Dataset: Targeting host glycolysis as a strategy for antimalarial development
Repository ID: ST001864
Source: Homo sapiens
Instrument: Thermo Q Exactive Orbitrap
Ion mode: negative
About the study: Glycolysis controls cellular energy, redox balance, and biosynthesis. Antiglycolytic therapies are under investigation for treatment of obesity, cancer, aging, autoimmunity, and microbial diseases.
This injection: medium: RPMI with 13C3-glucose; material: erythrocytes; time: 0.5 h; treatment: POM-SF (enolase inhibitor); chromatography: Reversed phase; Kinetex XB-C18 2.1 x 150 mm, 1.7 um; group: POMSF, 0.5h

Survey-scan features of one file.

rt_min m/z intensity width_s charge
1.16 274.866 2.1e5 4 -
1.16 266.835 2.0e5 3 -
1.16 264.837 1.9e5 3 -
1.16 372.843 1.9e5 2 -
1.16 213.049 1.7e5 3 -
1.16 282.809 1.7e5 3 -
1.16 290.840 1.7e5 3 -
1.16 364.811 1.6e5 3 -
1.16 290.879 1.6e5 9 -
1.16 374.840 1.5e5 3 -
1.16 362.814 1.4e5 3 -
1.16 280.811 1.4e5 3 -
1.16 292.838 1.3e5 5 -
1.16 272.908 1.1e5 3 -
1.16 190.904 9.6e4 7 -
1.17 89.023 9.5e6 5 1
1.17 218.042 7.5e6 7 1
1.17 215.032 6.8e6 7 1
1.17 127.000 5.1e6 10 1
1.17 116.971 4.5e6 10 1
1.17 132.945 3.3e6 10 -
1.17 228.071 1.1e6 3 -
1.17 134.942 1.0e6 10 -
1.17 225.061 9.5e5 3 1
1.17 124.006 6.3e5 4 -
1.17 272.098 4.6e5 3 -
1.17 269.088 4.2e5 3 -
1.17 171.026 4.0e5 3 -
1.17 216.027 3.4e5 3 -
1.17 213.016 3.0e5 3 -
1.17 298.911 2.5e5 3 -
1.17 296.952 2.4e5 9 -
1.17 209.004 2.3e5 10 -
1.17 288.882 2.2e5 3 -
1.17 125.034 2.1e5 50 -
1.17 230.923 2.1e5 10 -
1.17 328.058 2.0e5 4 -
1.17 314.885 1.9e5 8 -
1.17 396.887 1.8e5 9 -
1.17 282.937 1.8e5 3 -
1.17 380.914 1.5e5 3 -
1.17 187.000 1.5e5 8 -
1.17 216.906 1.3e5 4 -
1.17 198.975 1.2e5 9 -
1.17 326.048 1.1e5 3 -
1.17 172.985 1.0e5 3 -
1.17 216.946 1.0e5 10 -
1.17 134.035 1.0e5 3 -
1.17 210.962 9.8e4 4 -
1.17 291.007 9.7e4 9 -
1.17 156.026 9.7e4 9 -
1.17 402.833 9.0e4 9 -
1.17 174.087 9.0e4 3 -
1.17 308.939 8.9e4 9 -
1.17 136.940 8.7e4 9 -
1.17 478.890 8.3e4 9 -
1.17 404.830 7.9e4 9 -
1.17 186.037 7.5e4 9 -
1.17 406.916 6.3e4 9 -
1.18 237.091 5.5e7 3 1
1.18 182.065 7.9e6 3 1
1.18 179.055 7.0e6 3 1
1.18 335.068 4.3e6 3 1
1.18 61.987 3.4e6 3 -
1.18 319.094 2.4e6 3 1
1.18 306.076 2.0e6 3 1
1.18 311.024 1.9e6 5 1
1.18 71.012 1.6e6 7 1
1.18 92.033 1.5e6 4 -
1.18 242.087 1.5e6 3 -
1.18 239.077 1.4e6 8 1
1.18 235.075 1.2e6 3 -
1.18 161.044 1.2e6 12 -
1.18 321.052 1.2e6 3 1
1.18 164.054 1.1e6 14 -
1.18 119.033 1.1e6 3 -
1.18 101.023 1.0e6 15 -
1.18 113.023 1.0e6 3 -
1.18 87.007 9.5e5 3 -
1.18 116.033 9.4e5 3 -
1.18 120.037 8.8e5 3 -
1.18 295.050 8.5e5 7 -
1.18 102.026 7.2e5 9 -
1.18 74.022 7.1e5 3 -
1.18 79.956 6.6e5 2 -
1.18 143.034 6.5e5 7 -
1.18 305.079 5.9e5 3 -
1.18 417.071 5.7e5 3 -
1.18 180.049 4.9e5 3 -
1.18 433.045 4.0e5 3 -
1.18 344.032 3.7e5 5 -
1.18 238.089 3.7e5 2 -
1.18 312.926 3.5e5 10 -
1.18 515.048 3.5e5 3 -
1.18 322.955 3.3e5 9 -
1.18 109.039 3.2e5 5 -
1.18 224.978 3.2e5 9 -
1.18 297.047 3.2e5 7 -
1.18 340.064 3.2e5 3 -
1.18 131.033 3.1e5 7 -
1.18 328.900 3.1e5 10 -
1.18 74.023 3.1e5 13 -
1.18 513.145 3.0e5 3 -
1.18 531.022 2.8e5 2 -
1.18 61.019 2.8e5 4 -
1.18 337.054 2.7e5 3 -
1.18 122.044 2.6e5 3 -
1.18 420.165 2.6e5 2 -
1.18 362.129 2.5e5 3 -
1.18 90.017 2.4e5 3 -
1.18 118.049 2.4e5 8 -
1.18 306.981 2.4e5 9 -
1.18 417.154 2.3e5 2 -
1.18 404.958 2.2e5 3 -
1.18 338.929 2.1e5 10 -
1.18 129.018 2.1e5 3 -
1.18 409.001 2.0e5 3 -
1.18 130.049 2.0e5 4 -
1.18 181.070 2.0e5 5 -
1.18 426.877 2.0e5 9 -
1.18 321.080 1.9e5 2 -
1.18 491.004 1.9e5 3 -
1.18 403.055 1.8e5 2 -
1.18 499.074 1.8e5 3 -
1.18 324.090 1.8e5 3 -
1.18 240.952 1.7e5 9 -
1.18 393.027 1.7e5 4 -
1.18 401.097 1.7e5 2 -
1.18 79.955 1.7e5 3 -
1.18 85.028 1.6e5 11 -
1.18 419.029 1.6e5 2 -
1.18 330.898 1.6e5 9 -
1.18 613.025 1.6e5 3 -
1.18 412.901 1.6e5 10 -
1.18 506.977 1.5e5 3 -
1.18 134.044 1.5e5 9 -
1.18 501.032 1.5e5 2 -
1.18 136.050 1.4e5 4 -
1.18 159.029 1.4e5 4 -
1.18 151.051 1.4e5 3 -
1.18 365.139 1.4e5 3 -
1.18 115.030 1.3e5 3 -
1.18 243.038 1.2e5 3 -
1.18 162.039 1.2e5 3 -
1.18 588.981 1.2e5 2 -
1.18 395.024 8.4e4 3 -
1.18 99.007 8.1e4 5 -
1.18 410.998 7.5e4 5 -
1.18 232.920 7.4e4 12 -
1.18 518.909 7.4e4 9 -
1.18 125.023 6.2e4 11 -
1.18 484.930 6.1e4 4 -
1.18 482.933 5.8e4 5 -
1.18 475.029 5.7e4 3 -
1.18 95.012 5.6e4 3 -
1.18 414.859 5.2e4 7 -
1.18 324.913 4.7e4 12 -
1.18 496.862 4.3e4 9 -
1.19 88.039 1.3e6 3 -
1.19 114.054 1.2e6 3 -
1.19 212.064 2.7e5 3 -
1.19 228.039 2.2e5 3 -
1.19 203.994 1.1e5 4 -
1.19 436.906 1.1e5 9 -
1.19 188.020 1.0e5 7 -
1.19 428.874 9.7e4 9 -
1.21 63.961 3.1e6 2 -
1.21 256.059 2.8e5 3 -
1.21 160.988 2.8e5 2 -
1.21 220.082 1.5e5 3 -
1.21 100.039 6.0e4 9 -
1.22 130.086 1.4e7 3 1
1.22 60.016 5.2e6 17 -
1.22 116.070 3.0e6 3 -
1.22 180.066 1.7e6 3 -
1.22 212.090 1.1e6 3 -
1.22 138.055 1.0e6 3 -
1.22 148.042 8.8e5 3 -
1.22 228.064 8.2e5 2 -
1.22 198.074 7.3e5 3 -
1.22 204.019 6.7e5 2 -
1.22 188.045 6.1e5 2 -
1.22 214.048 4.9e5 3 -
1.22 313.161 4.1e5 2 -
1.22 310.151 3.8e5 2 -
1.22 125.016 3.0e5 3 -
1.22 134.046 2.3e5 3 -
1.22 132.011 2.0e5 2 -
1.22 206.016 1.7e5 2 -
1.22 178.050 1.4e5 3 -
1.22 296.053 9.1e4 7 -
1.22 370.979 8.7e4 6 -
1.22 150.055 6.4e4 7 -
1.22 460.886 5.5e4 5 -
1.23 374.245 2.3e6 3 1
1.23 221.121 2.2e6 7 1
1.23 92.926 2.2e6 5 -
1.23 94.923 1.5e6 4 -
1.23 61.016 1.3e6 19 -
1.23 434.266 1.2e6 3 1
